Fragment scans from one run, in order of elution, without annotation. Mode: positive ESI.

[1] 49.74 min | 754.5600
<peaks>
613.5991 (100);
393.3079 (41);
392.3223 (27);
394.2936 (23);
736.6058 (13);
362.2895 (11);
363.2958 (7);
361.2831 (6);
390.3057 (4);
614.2441 (4);
418.3236 (3)
</peaks>

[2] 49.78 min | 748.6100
<peaks>
184.0347 (100);
364.2709 (40);
185.0367 (23);
385.2758 (15);
186.0189 (9);
730.5768 (9);
607.6170 (4);
390.3752 (3);
705.5481 (2)
</peaks>

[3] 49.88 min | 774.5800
<peaks>
184.0375 (100);
731.5442 (36);
390.2776 (12);
633.5909 (12);
185.0283 (10);
385.2825 (4);
186.0346 (3);
651.6291 (3)
</peaks>

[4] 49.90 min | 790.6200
<peaks>
184.0222 (100);
184.9974 (26);
605.5969 (13);
185.9921 (8);
649.5670 (3)
</peaks>

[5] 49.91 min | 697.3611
<peaks>
323.2960 (100);
680.3082 (92);
339.9921 (24);
305.2800 (19);
641.5836 (3)
</peaks>

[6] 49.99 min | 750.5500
<peaks>
364.2642 (100);
390.3008 (73);
387.2966 (48);
392.3148 (42);
732.5948 (32);
361.2824 (18);
707.5554 (18);
609.5530 (17);
359.2686 (12);
365.2155 (6);
184.0300 (4)
</peaks>

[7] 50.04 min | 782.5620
<peaks>
641.6287 (100);
723.5580 (72);
184.0491 (59);
627.6054 (14);
640.6448 (13);
599.5795 (13);
639.6366 (7);
722.6953 (5)
</peaks>

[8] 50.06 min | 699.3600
<peaks>
682.3539 (100);
323.3008 (63);
325.3847 (33);
342.0830 (16);
305.2652 (12);
681.6729 (10);
340.0876 (10);
307.3004 (7);
341.0595 (5);
306.2809 (3);
680.5585 (3)
</peaks>

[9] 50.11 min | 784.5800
<peaks>
183.9954 (100);
725.5358 (61);
724.5596 (20);
643.6019 (17);
601.5577 (10);
629.5751 (5);
184.9897 (5);
600.5377 (3)
</peaks>

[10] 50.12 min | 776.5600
<peaks>
184.0724 (100);
385.2716 (17);
185.0761 (11);
392.2904 (6);
186.0770 (5);
294.3137 (4);
387.2854 (2);
164.0073 (2)
</peaks>

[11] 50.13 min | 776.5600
<peaks>
392.3088 (100);
385.2807 (36);
184.0166 (16);
758.5964 (15);
390.2797 (12);
733.5582 (8);
635.5814 (6);
591.5858 (5);
387.2880 (5);
732.5590 (4);
185.0020 (3);
577.5564 (2)
</peaks>

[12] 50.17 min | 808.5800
<peaks>
184.0509 (100);
749.5989 (34);
667.6446 (10);
625.5983 (7);
748.6450 (5);
639.6682 (4);
653.5750 (3);
185.0840 (2)
</peaks>

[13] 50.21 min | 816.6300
<peaks>
184.0079 (100);
184.9958 (20);
631.6058 (15);
757.6341 (10);
432.3406 (8);
186.0024 (6);
773.5681 (3);
675.6522 (3);
798.8169 (2)
</peaks>

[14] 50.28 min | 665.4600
<peaks>
609.3945 (100);
553.3323 (92);
552.3293 (45);
665.4565 (34);
608.3910 (23);
497.2693 (8);
496.2665 (7);
551.3266 (5)
</peaks>

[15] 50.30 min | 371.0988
<peaks>
285.0082 (100);
91.0571 (17);
355.0678 (12);
268.9771 (8);
299.0600 (8);
266.9975 (5);
281.0497 (5);
149.0441 (4);
339.3231 (3)
</peaks>

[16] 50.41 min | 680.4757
<peaks>
624.4473 (100);
311.2766 (89);
662.5303 (72);
663.4696 (32);
623.4824 (15);
537.6054 (10);
184.1094 (9);
370.3919 (8);
369.3481 (7);
486.5722 (6);
583.2988 (6);
568.4578 (6);
366.4093 (5);
567.3323 (4)
</peaks>

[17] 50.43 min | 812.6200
<peaks>
184.0300 (100);
627.5957 (51);
752.5925 (35);
753.5848 (15);
185.0068 (8);
794.7331 (7);
628.5801 (6);
793.7111 (4);
751.6184 (4);
629.5610 (3)
</peaks>

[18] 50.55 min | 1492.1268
<peaks>
746.6352 (100);
760.7058 (86);
732.6600 (55);
605.6027 (17);
772.7631 (13);
788.7531 (13);
1433.1263 (10);
786.7697 (10);
789.7766 (9);
704.6895 (9);
720.6675 (8);
747.5844 (8);
734.6859 (8);
774.6578 (8)
</peaks>

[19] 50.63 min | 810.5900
<peaks>
184.0251 (100);
751.5789 (91);
627.5924 (17);
655.6173 (10);
750.6439 (7);
625.5852 (5);
185.0196 (4);
669.6531 (3);
752.4720 (2)
</peaks>

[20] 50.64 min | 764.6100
<peaks>
184.0724 (100);
185.0761 (23);
186.0768 (11)
</peaks>

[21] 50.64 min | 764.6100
<peaks>
184.0311 (100);
185.0240 (25);
623.5428 (14);
186.0162 (13);
378.2672 (10);
387.3089 (4);
746.6076 (3)
</peaks>

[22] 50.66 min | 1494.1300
<peaks>
760.6532 (100);
734.6391 (96);
788.7573 (38);
762.6425 (33);
748.6760 (31);
706.6716 (24);
732.5956 (24);
747.6775 (21);
746.6501 (18);
774.6545 (17);
733.6053 (16);
761.6874 (14);
1435.1339 (13);
943.8187 (9)
</peaks>

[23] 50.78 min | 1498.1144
<peaks>
1498.0953 (100);
763.7015 (53);
762.7145 (48);
736.7495 (25);
735.7217 (16);
734.7826 (16);
737.5707 (12);
764.7787 (11);
775.7120 (11);
971.4261 (11);
766.5831 (10);
778.5072 (10);
747.8392 (10);
1351.9952 (10)
</peaks>

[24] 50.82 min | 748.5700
<peaks>
607.6115 (100);
606.6994 (14);
184.0526 (12);
605.6298 (9);
364.2845 (8);
608.3128 (4);
385.2929 (3);
185.0342 (3)
</peaks>

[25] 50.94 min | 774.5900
<peaks>
184.0289 (100);
633.6143 (16);
731.5688 (14);
390.2698 (12);
184.9647 (10);
385.2848 (4);
756.5704 (2);
186.0362 (2);
605.6138 (2)
</peaks>

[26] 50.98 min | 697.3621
<peaks>
323.3364 (100);
680.3163 (79);
340.0185 (18);
305.3258 (16);
641.6360 (2)
</peaks>

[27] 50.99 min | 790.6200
<peaks>
184.0218 (100);
605.5784 (57);
185.0049 (24);
649.5558 (9);
186.0050 (7);
406.3120 (4);
747.6235 (3)
</peaks>

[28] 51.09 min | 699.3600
<peaks>
682.2786 (100);
323.3175 (52);
325.3443 (32);
324.3468 (24);
342.0761 (10);
305.3018 (10);
307.3178 (8);
280.3152 (7);
340.1053 (7);
681.0302 (6);
341.1730 (6);
643.4899 (4)
</peaks>

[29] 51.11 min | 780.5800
<peaks>
639.5812 (100);
364.2699 (33);
393.2981 (29);
392.2972 (23);
390.2800 (21);
762.6178 (20);
417.3496 (19);
394.2904 (14);
418.3148 (13);
388.3098 (11);
391.3191 (9);
389.2928 (8);
184.0132 (7);
387.2852 (6)
</peaks>

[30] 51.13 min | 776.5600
<peaks>
392.2765 (100);
385.2950 (37);
184.0316 (31);
733.5718 (18);
758.6270 (17);
390.2986 (14);
591.6074 (8);
635.5981 (8);
387.3202 (5);
392.9256 (4);
184.9916 (4);
577.5981 (3);
732.6036 (3);
294.2804 (2)
</peaks>

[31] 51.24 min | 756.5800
<peaks>
184.0724 (100);
364.2904 (37);
365.2936 (24);
363.2874 (21);
393.2938 (9);
95.0851 (7);
295.3172 (6);
294.3142 (6);
109.1006 (5);
392.2893 (5);
146.9813 (5);
394.2954 (4);
93.0695 (3);
107.0852 (3)
</peaks>

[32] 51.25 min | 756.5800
<peaks>
393.3040 (100);
392.3153 (69);
394.2949 (55);
364.2921 (39);
738.6262 (35);
615.6196 (34);
365.2896 (31);
697.5500 (21);
363.2999 (16);
184.0356 (11);
366.2624 (5);
391.3639 (3);
614.5966 (2);
573.6163 (2)
</peaks>

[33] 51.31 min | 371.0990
<peaks>
285.0082 (100);
355.0680 (33);
91.0571 (16);
268.9766 (9);
266.9975 (4);
299.0598 (4);
281.0503 (3);
149.0449 (3);
339.0391 (2)
</peaks>

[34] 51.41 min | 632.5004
<peaks>
503.2110 (100);
615.5397 (40);
577.3908 (40);
559.4598 (34);
614.8340 (28);
447.2761 (26);
558.8201 (10);
613.8423 (9);
341.3151 (9);
347.3682 (8);
265.2808 (7);
342.3410 (7);
446.3651 (7);
391.0979 (5)
</peaks>

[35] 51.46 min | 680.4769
<peaks>
624.4656 (100);
662.5273 (53);
663.6064 (25);
623.5120 (12);
311.3425 (10);
568.4498 (9);
184.0527 (6);
539.5554 (4);
500.6600 (4);
645.5207 (3);
567.5632 (3);
561.5350 (3);
370.2371 (2);
383.3342 (2)
</peaks>

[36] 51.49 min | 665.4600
<peaks>
553.3323 (100);
609.3943 (79);
497.2698 (65);
496.2669 (50);
552.3293 (44);
327.2276 (32);
665.4553 (25);
608.3904 (16);
328.2310 (13);
495.2639 (9);
184.0722 (7);
440.2020 (7);
441.2065 (7);
315.2286 (5)
</peaks>

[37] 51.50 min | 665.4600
<peaks>
609.4422 (100);
608.4683 (22);
553.3709 (13);
552.3895 (6)
</peaks>

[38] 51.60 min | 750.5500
<peaks>
364.2411 (100);
390.2614 (74);
387.2791 (45);
392.2867 (37);
732.5886 (31);
361.2591 (20);
609.5579 (18);
359.2411 (11);
365.2128 (6);
183.9932 (6);
707.5526 (5);
266.2275 (3);
366.2941 (2);
185.0279 (2)
</peaks>

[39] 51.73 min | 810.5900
<peaks>
184.0319 (100);
751.5889 (69);
627.5931 (13);
625.5880 (11);
750.6010 (9);
669.6163 (4);
655.6810 (3);
185.0181 (3);
524.4883 (2)
</peaks>

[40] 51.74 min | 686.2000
<peaks>
359.0266 (100);
361.0239 (100);
360.0271 (52);
149.0441 (46);
341.0160 (45);
221.0832 (41);
343.0143 (41);
225.0419 (41);
357.0659 (38);
355.0680 (36);
285.0081 (28);
239.0937 (26);
342.0166 (25);
431.0844 (22)
</peaks>

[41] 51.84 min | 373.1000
<peaks>
287.0055 (100);
357.0656 (61);
285.0089 (28);
286.0079 (19);
91.0570 (16);
270.9728 (9);
316.3207 (7);
301.0564 (7);
236.9209 (6);
210.0105 (6);
268.9937 (5);
300.0588 (5);
216.9604 (5);
145.8863 (5)
</peaks>

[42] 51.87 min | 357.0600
<peaks>
287.0052 (100);
285.0081 (27);
286.0084 (24);
91.0570 (21);
270.9738 (9);
93.0538 (5);
268.9942 (5);
341.0353 (2);
92.0565 (2);
269.9787 (2)
</peaks>

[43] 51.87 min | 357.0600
<peaks>
268.9782 (100);
266.9976 (26);
267.9612 (23);
341.1156 (12);
286.9914 (11);
339.3429 (9);
271.0017 (4);
340.0976 (4);
286.0251 (3);
269.9584 (3)
</peaks>

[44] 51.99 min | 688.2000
<peaks>
431.1236 (100);
433.0933 (87);
432.1103 (56);
357.1271 (22);
430.1261 (21);
343.0618 (15);
429.1452 (13);
359.1315 (11);
671.4575 (9);
358.0462 (9);
344.9925 (7);
356.0567 (7);
342.0798 (7);
355.1179 (6)
</peaks>

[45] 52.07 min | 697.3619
<peaks>
323.2927 (100);
680.3920 (86);
641.5190 (31);
340.0328 (28);
679.5287 (18);
305.3105 (16);
323.9231 (4);
585.5281 (3);
573.6559 (3);
311.3197 (2)
</peaks>

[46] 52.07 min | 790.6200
<peaks>
605.6049 (100);
184.0395 (42);
185.0316 (13);
649.5865 (11);
186.0172 (4);
747.5937 (2)
</peaks>

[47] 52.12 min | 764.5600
<peaks>
184.0724 (100);
185.0761 (24);
186.0767 (14);
102.1272 (6)
</peaks>

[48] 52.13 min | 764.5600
<peaks>
184.0171 (100);
623.5516 (94);
378.2820 (51);
185.0102 (29);
579.5101 (23);
387.3033 (21);
186.0252 (21);
746.6105 (20);
404.3643 (8);
721.6970 (7);
578.6087 (5);
577.6770 (4);
705.6736 (4);
406.3987 (3)
</peaks>

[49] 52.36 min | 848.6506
<peaks>
184.0208 (100);
707.6385 (75);
788.6681 (10);
663.7073 (9);
789.6277 (6);
577.5502 (4);
747.6046 (4);
549.5375 (4);
649.6831 (3);
831.7972 (3);
830.6815 (2);
526.4032 (2);
575.6183 (2)
</peaks>

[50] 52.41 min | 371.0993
<peaks>
285.0082 (100);
355.0680 (38);
91.0570 (14);
268.9771 (9);
266.9977 (5);
299.0601 (4);
281.0492 (4);
149.0438 (3)
</peaks>

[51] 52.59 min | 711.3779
<peaks>
337.3175 (100);
694.3491 (61);
339.9567 (22);
319.3058 (20);
655.4915 (10);
693.5089 (10)
</peaks>

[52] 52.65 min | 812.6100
<peaks>
627.5537 (100);
184.0000 (57);
752.5622 (14);
753.5566 (10);
184.9672 (5);
671.6091 (4);
725.4948 (3);
628.5743 (3);
605.5917 (3);
207.9261 (2);
794.7613 (2)
</peaks>

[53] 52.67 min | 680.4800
<peaks>
624.4693 (100);
623.4794 (21);
662.5701 (13);
568.3892 (8);
663.5987 (6);
567.4826 (4);
671.9248 (3);
625.7218 (3)
</peaks>

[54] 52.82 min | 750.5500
<peaks>
364.2384 (100);
390.2513 (74);
387.2609 (45);
392.2805 (36);
732.5706 (32);
361.2509 (19);
609.5570 (16);
184.0103 (14);
359.2529 (10);
365.2719 (5);
185.0035 (5);
707.5159 (4);
366.2809 (3);
266.2551 (3)
</peaks>

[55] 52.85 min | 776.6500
<peaks>
184.0491 (100);
392.2848 (60);
185.0333 (23);
385.2818 (23);
758.6229 (11);
390.2893 (9);
733.5989 (7);
186.0311 (7);
591.6022 (5);
387.3017 (4);
635.6566 (3);
392.9128 (3)
</peaks>

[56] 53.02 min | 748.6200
<peaks>
184.0476 (100);
364.2776 (20);
607.6302 (18);
385.2859 (8);
185.0142 (7);
730.5776 (3);
606.6387 (2)
</peaks>

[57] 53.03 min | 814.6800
<peaks>
184.0205 (100);
629.5923 (22);
796.7426 (13);
185.0105 (8);
795.7197 (4);
755.5875 (2)
</peaks>

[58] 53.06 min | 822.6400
<peaks>
681.6243 (100);
184.0304 (69);
763.6061 (15);
526.4200 (4);
637.5620 (3);
764.6830 (2);
762.6734 (2);
639.6288 (2);
682.5223 (2)
</peaks>

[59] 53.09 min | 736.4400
<peaks>
184.0233 (100);
380.3784 (62);
719.4534 (43);
185.0305 (26);
362.3464 (22);
379.3797 (21);
322.0009 (16);
718.4900 (10);
361.3542 (8);
185.9657 (8);
612.5670 (7);
294.3058 (7);
323.0219 (4);
611.6550 (4)
</peaks>

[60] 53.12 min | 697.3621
<peaks>
641.4979 (100);
323.2846 (77);
680.3612 (63);
339.9923 (19);
305.2770 (14);
679.4789 (13);
585.4308 (9);
642.1017 (4);
529.4322 (3);
311.3214 (2);
573.5035 (2)
</peaks>

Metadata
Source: Homo sapiens
Acquired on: LTQ Orbitrap Velos
Preparation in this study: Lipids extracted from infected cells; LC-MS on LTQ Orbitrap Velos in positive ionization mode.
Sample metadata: method: lipidomics, positive ionization, LTQ Orbitrap Velos; material: cells; dose: MOI 5; strain: 2B4; time: 12 h post-infection; treatment: icSARS-CoV infection
Study: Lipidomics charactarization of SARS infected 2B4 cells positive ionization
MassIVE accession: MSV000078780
